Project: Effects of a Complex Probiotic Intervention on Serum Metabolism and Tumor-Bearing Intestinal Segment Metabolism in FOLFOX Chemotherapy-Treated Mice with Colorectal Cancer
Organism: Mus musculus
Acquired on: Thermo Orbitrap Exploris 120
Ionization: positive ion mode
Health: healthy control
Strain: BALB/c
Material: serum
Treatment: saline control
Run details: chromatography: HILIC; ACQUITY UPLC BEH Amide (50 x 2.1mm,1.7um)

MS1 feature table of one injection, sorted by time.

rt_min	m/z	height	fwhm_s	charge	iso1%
3.67	272.126	7.3e4	3	-	-
3.67	136.062	7.2e4	14	-	-
3.67	213.123	5.5e4	11	-	-
3.68	262.128	5.5e5	3	-	-
3.68	297.144	3.8e5	3	-	-
3.68	188.035	2.4e5	6	-	-
3.68	228.196	1.3e5	13	-	-
3.68	318.986	1.0e5	6	-	-
3.68	186.149	9.0e4	3	-	-
3.68	379.008	9.0e4	5	-	-
3.68	187.108	8.0e4	4	-	-
3.68	163.050	6.1e4	13	-	-
3.68	145.061	5.5e4	6	-	-
3.70	84.044	2.0e6	3	-	-
3.70	176.128	1.8e6	3	-	-
3.70	191.040	1.3e6	5	1	6
3.70	185.032	7.1e5	5	-	-
3.70	101.071	4.8e5	7	-	-
3.70	156.077	4.5e5	6	-	-
3.70	359.124	3.8e5	6	-	-
3.70	151.048	3.7e5	5	-	-
3.70	152.032	3.3e5	5	-	-
3.70	182.081	2.9e5	3	-	-
3.70	174.149	2.4e5	3	-	-
3.70	253.015	2.0e5	6	-	-
3.70	213.022	1.4e5	6	-	-
3.70	133.097	1.3e5	6	-	-
3.70	288.087	1.1e5	7	-	-
3.70	375.098	1.1e5	6	-	-
3.70	134.081	1.0e5	14	-	-
3.70	273.043	7.4e4	5	-	-
3.70	205.118	7.1e4	4	-	-
3.70	203.139	6.6e4	6	-	-
3.70	227.100	6.4e4	3	-	-
3.70	188.103	6.0e4	15	-	-
3.70	110.071	5.6e4	13	-	-
3.70	131.047	5.4e4	4	-	-
3.71	316.176	5.0e5	6	-	-
3.71	214.107	2.7e5	4	-	-
3.71	359.092	2.4e5	4	-	-
3.71	148.074	1.9e5	5	-	-
3.71	430.162	1.5e5	6	-	-
3.71	229.118	8.8e4	10	-	-
3.71	199.180	8.8e4	17	-	-
3.71	91.050	8.2e4	11	-	-
3.71	444.069	7.9e4	3	-	-
3.71	381.073	6.2e4	4	-	-
3.71	337.142	6.1e4	11	-	-
3.71	276.018	6.0e4	5	-	-
3.71	226.211	5.6e4	10	-	-
3.72	448.143	2.5e6	6	1	16
3.72	132.102	1.7e6	3	-	-
3.72	118.086	6.7e5	17	-	-
3.72	140.002	4.7e5	41	-	-
3.72	360.202	3.0e5	3	-	-
3.74	298.064	1.3e6	6	-	-
3.74	161.130	6.8e5	3	-	-
3.74	492.668	5.3e5	3	-	-
3.74	101.060	3.8e5	3	-	-
3.74	302.073	2.1e5	3	-	-
3.74	464.117	1.9e5	6	-	-
3.74	421.132	1.9e5	5	-	-
3.74	283.099	1.3e5	4	-	-
3.74	199.999	1.2e5	5	-	-
3.74	407.117	1.2e5	6	-	-
3.75	125.000	2.0e6	3	-	-
3.75	705.245	1.9e6	3	1	31
3.75	579.683	1.1e6	3	-	-
3.75	283.110	9.0e5	3	-	-
3.75	261.605	7.5e5	3	-	-
3.75	619.196	7.4e5	3	-	-
3.75	559.178	7.1e5	3	-	-
3.75	124.997	5.8e5	3	-	-
3.75	86.095	5.4e5	3	-	-
3.75	71.072	5.1e5	3	-	-
3.75	98.985	4.8e5	3	-	-
3.75	86.097	4.5e5	5	-	-
3.75	98.982	3.7e5	3	-	-
3.75	344.074	2.8e5	4	-	-
3.75	408.643	2.4e5	3	-	-
3.75	198.974	2.4e5	3	-	-
3.75	71.073	2.1e5	3	-	-
3.75	166.063	2.0e5	3	-	-
3.75	356.078	1.8e5	3	-	-
3.75	611.186	1.6e5	5	-	-
3.75	70.023	1.4e5	4	-	-
3.75	686.201	1.3e5	5	-	-
3.76	336.087	2.7e6	3	1	11
3.76	361.087	2.6e6	3	-	-
3.76	483.186	2.6e6	3	-	-
3.76	530.186	1.9e6	3	-	-
3.76	521.181	1.8e6	3	-	-
3.76	404.130	1.8e6	3	1	16
3.76	384.065	1.7e6	3	1	11
3.76	622.173	1.6e6	4	1	26
3.76	501.197	1.5e6	3	-	-
3.76	386.120	1.3e6	4	1	21
3.76	539.154	1.0e6	3	-	-
3.76	730.245	8.2e5	3	-	-
3.76	240.099	7.5e5	3	-	-
3.76	426.113	6.1e5	3	-	-
3.76	420.100	6.0e5	3	-	-
3.76	403.134	5.5e5	3	-	-
3.76	262.604	4.7e5	3	-	-
3.76	383.069	4.1e5	3	-	-
3.76	225.100	3.6e5	4	-	-
3.76	385.124	3.2e5	3	-	-
3.76	368.109	2.6e5	4	-	-
3.76	684.203	2.0e5	6	-	-
3.76	318.077	1.8e5	4	-	-
3.76	236.993	1.7e5	4	-	-
3.76	147.082	1.3e5	17	-	-
3.76	219.174	1.2e5	6	-	-
3.77	521.143	1.8e6	3	1	16
3.77	189.123	1.4e6	3	-	-
3.77	473.142	1.3e6	3	-	-
3.77	432.221	7.1e5	3	-	-
3.77	365.069	4.0e5	6	-	-
3.77	360.124	3.6e5	6	-	-
3.77	440.061	3.5e5	4	-	-
3.77	227.081	3.2e5	4	-	-
3.77	244.095	2.5e5	4	-	-
3.77	608.155	2.2e5	4	-	-
3.77	527.147	1.6e5	6	-	-
3.77	92.037	1.2e5	29	-	-
3.77	628.499	1.2e5	6	-	-
3.77	758.220	8.6e4	6	-	-
3.78	266.076	1.4e6	3	-	-
3.78	188.992	7.6e5	5	-	-
3.78	416.117	4.4e5	2	-	-
3.78	184.980	2.1e5	3	-	-
3.78	188.176	1.8e5	20	-	-
3.78	203.114	1.4e5	4	-	-
3.78	173.103	1.3e5	15	-	-
3.78	171.088	8.5e4	9	-	-
3.78	158.165	7.0e4	19	-	-
3.79	191.040	7.0e5	7	-	-
3.79	112.087	6.2e5	9	-	-
3.79	302.160	4.6e5	3	-	-
3.79	225.207	4.3e5	87	-	-
3.79	175.108	3.7e5	4	-	-
3.79	99.092	9.4e4	20	-	-
3.79	142.035	9.2e4	41	-	-
3.79	177.025	8.2e4	14	-	-
3.79	146.093	5.5e4	9	-	-
3.80	169.058	1.7e6	9	1	5
3.80	132.077	1.4e6	15	-	-
3.80	216.063	1.3e6	3	-	-
3.80	106.050	6.3e5	15	-	-
3.80	238.045	4.6e5	3	-	-
3.80	185.032	4.0e5	9	-	-
3.80	260.027	3.4e5	3	-	-
3.80	176.093	2.4e5	3	-	-
3.80	172.083	2.4e5	4	-	-
3.80	430.162	2.2e5	17	1	26
3.80	151.048	2.0e5	7	-	-
3.80	152.032	1.8e5	8	-	-
3.80	87.055	1.6e5	34	-	-
3.80	126.103	1.5e5	17	-	-
3.80	147.069	1.5e5	7	-	-
3.80	130.159	1.4e5	81	-	-
3.80	148.074	1.4e5	8	-	-
3.80	149.080	1.2e5	7	-	-
3.80	125.082	1.1e5	8	-	-
3.80	129.066	1.0e5	17	-	-
3.80	246.134	9.7e4	61	-	-
3.80	402.098	9.6e4	19	-	-
3.80	81.045	8.7e4	20	-	-
3.80	160.097	8.1e4	11	-	-
3.80	212.101	7.2e4	5	-	-
3.80	188.103	6.9e4	5	-	-
3.80	253.015	6.7e4	4	-	-
3.80	423.162	6.6e4	3	-	-
3.80	165.066	6.5e4	40	-	-
3.80	130.043	5.5e4	6	-	-
3.80	445.144	5.3e4	3	-	-
3.82	120.066	1.2e6	10	-	-
3.82	133.061	5.0e5	14	-	-
3.82	359.125	4.8e5	19	-	-
3.82	128.954	3.4e5	19	-	-
3.82	332.171	2.6e5	3	-	-
3.82	113.082	2.3e5	20	-	-
3.82	365.106	1.5e5	5	-	-
3.82	477.170	1.3e5	5	-	-
3.82	459.287	1.3e5	4	2	46
3.82	98.071	1.2e5	52	-	-
3.82	188.035	1.1e5	8	-	-
3.82	205.086	1.1e5	17	-	-
3.82	215.139	9.7e4	3	-	-
3.82	211.144	8.1e4	4	-	-
3.82	247.140	7.5e4	3	-	-
3.82	114.077	7.4e4	18	-	-
3.82	98.975	6.4e4	22	-	-
3.82	198.112	6.3e4	5	-	-
3.82	455.188	6.2e4	3	-	-
3.82	85.048	6.0e4	9	-	-
3.82	255.098	5.9e4	10	-	-
3.82	188.082	5.8e4	9	-	-
3.83	141.066	5.8e4	65	-	-
3.84	220.067	4.8e5	8	-	-
